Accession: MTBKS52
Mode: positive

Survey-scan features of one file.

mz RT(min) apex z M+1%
548.474 16.78 4.2e1 - -
682.561 16.78 3.1e1 - -
551.484 16.78 3.0e1 - -
604.532 16.79 7.5e1 - -
564.501 16.79 7.1e1 1 57
414.244 16.79 6.0e1 - -
579.515 16.79 5.1e1 - -
540.509 16.79 4.1e1 - -
725.650 16.79 1.9e1 - -
197.973 16.79 1.4e1 - -
575.489 16.79 4.2e1 - -
684.588 16.79 3.2e1 - -
560.478 16.79 2.8e1 - -
569.548 16.79 2.4e1 - -
304.959 16.79 2.2e1 - -
574.493 16.80 4.3e1 - -
765.413 16.80 2.5e1 - -
667.614 16.80 1.7e1 - -
636.588 16.81 6.9e1 - -
534.463 16.81 3.4e1 - -
538.129 16.81 3.4e1 - -
576.504 16.82 6.7e1 - -
563.494 16.82 3.8e1 - -
522.467 16.82 3.7e1 - -
601.496 16.82 3.7e1 - -
698.591 16.82 3.5e1 - -
229.140 16.82 2.6e1 - -
565.507 16.83 4.3e1 - -
129.991 16.83 3.9e1 - -
657.549 16.83 3.3e1 - -
508.451 16.83 2.8e1 - -
621.385 16.83 2.4e1 - -
621.547 16.84 7.4e1 - -
144.983 16.84 5.5e1 - -
672.587 16.84 4.9e1 1 68
652.604 16.84 4.9e1 - -
547.463 16.84 2.7e1 - -
691.623 16.85 2.5e1 - -
149.028 16.85 2.3e1 - -
136.023 16.85 1.5e1 - -
527.393 16.85 1.2e1 - -
538.496 16.85 5.8e1 1 51
609.561 16.85 5.2e1 - -
688.608 16.85 4.9e1 - -
681.574 16.85 3.3e1 - -
586.484 16.85 3.2e1 - -
734.671 16.85 2.8e1 - -
535.460 16.85 2.3e1 - -
399.291 16.85 2.2e1 - -
170.099 16.85 1.5e1 - -
185.114 16.85 1.2e1 - -
629.517 16.86 3.2e1 - -
700.622 16.86 2.9e1 - -
301.132 16.86 2.2e1 - -
699.602 16.86 2.2e1 - -
124.088 16.86 1.9e1 - -
762.664 16.86 1.8e1 - -
170.092 16.86 1.2e1 - -
590.520 16.87 7.1e1 - -
658.574 16.87 5.9e1 - -
605.530 16.87 5.6e1 - -
215.118 16.87 3.1e1 - -
570.551 16.87 2.8e1 - -
587.466 16.87 2.7e1 - -
561.470 16.87 2.6e1 - -
552.512 16.88 7.0e1 - -
568.534 16.88 6.4e1 - -
621.557 16.88 6.0e1 - -
635.565 16.88 5.6e1 - -
675.589 16.88 3.7e1 - -
752.684 16.88 1.8e1 - -
469.895 16.88 1.5e1 - -
588.502 16.89 5.5e1 - -
540.511 16.89 4.7e1 - -
573.456 16.89 3.5e1 - -
523.464 16.89 3.2e1 - -
728.649 16.89 3.0e1 - -
685.580 16.89 2.2e1 - -
548.475 16.90 5.6e1 - -
702.618 16.90 4.7e1 - -
628.526 16.90 4.5e1 - -
665.611 16.90 3.7e1 - -
532.436 16.90 3.5e1 - -
671.562 16.90 3.2e1 - -
492.418 16.90 2.1e1 - -
719.653 16.90 2.0e1 - -
697.597 16.90 1.9e1 - -
149.024 16.90 1.8e1 - -
504.404 16.90 1.8e1 - -
604.525 16.90 7.5e1 - -
646.567 16.90 7.3e1 - -
590.512 16.90 7.3e1 - -
624.575 16.90 6.5e1 - -
630.538 16.90 6.1e1 - -
551.489 16.90 3.7e1 - -
716.636 16.90 3.5e1 - -
558.463 16.90 2.2e1 - -
103.959 16.90 1.7e1 - -
508.888 16.90 1.3e1 - -
660.577 16.91 6.7e1 - -
